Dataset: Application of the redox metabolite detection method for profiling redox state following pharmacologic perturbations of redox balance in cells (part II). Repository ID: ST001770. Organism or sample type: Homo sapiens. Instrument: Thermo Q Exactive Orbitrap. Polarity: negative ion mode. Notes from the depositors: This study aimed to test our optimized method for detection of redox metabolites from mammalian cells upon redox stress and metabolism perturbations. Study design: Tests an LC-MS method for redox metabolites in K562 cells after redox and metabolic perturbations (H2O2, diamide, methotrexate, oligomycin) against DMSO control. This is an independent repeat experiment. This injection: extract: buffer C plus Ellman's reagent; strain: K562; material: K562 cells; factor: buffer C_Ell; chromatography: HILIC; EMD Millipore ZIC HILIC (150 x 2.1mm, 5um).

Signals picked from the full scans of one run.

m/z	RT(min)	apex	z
323.062	10.84	1.1e5	-
275.041	10.84	1.1e5	-
215.033	10.84	1.1e5	-
143.035	10.84	1.1e5	-
364.946	10.84	1.0e5	-
124.007	10.84	9.9e4	-
347.003	10.84	9.8e4	-
410.485	10.84	9.7e4	-
196.895	10.84	9.5e4	-
388.014	10.84	8.8e4	-
837.874	10.84	8.7e4	-
285.019	10.84	8.3e4	-
274.981	10.84	8.1e4	-
519.205	10.84	7.2e4	-
261.150	10.84	6.0e4	-
241.060	10.84	6.0e4	-
451.051	10.84	6.0e4	-
320.067	10.84	5.8e4	-
388.121	10.84	5.6e4	-
321.064	10.86	2.3e5	-
397.081	10.86	2.2e5	-
334.880	10.88	5.1e5	-
723.915	10.88	5.0e5	1
254.913	10.88	4.8e5	-
312.464	10.88	4.7e5	2
342.523	10.88	4.2e5	-
708.025	10.88	4.2e5	1
125.024	10.88	4.0e5	-
421.227	10.88	3.5e5	-
174.947	10.88	3.4e5	-
325.185	10.88	3.3e5	-
395.065	10.88	3.3e5	-
252.491	10.88	3.3e5	-
311.169	10.88	2.8e5	-
235.014	10.88	2.5e5	-
174.017	10.88	2.1e5	-
353.508	10.88	1.8e5	2
339.200	10.88	1.7e5	-
467.046	10.88	1.6e5	-
271.464	10.88	1.6e5	-
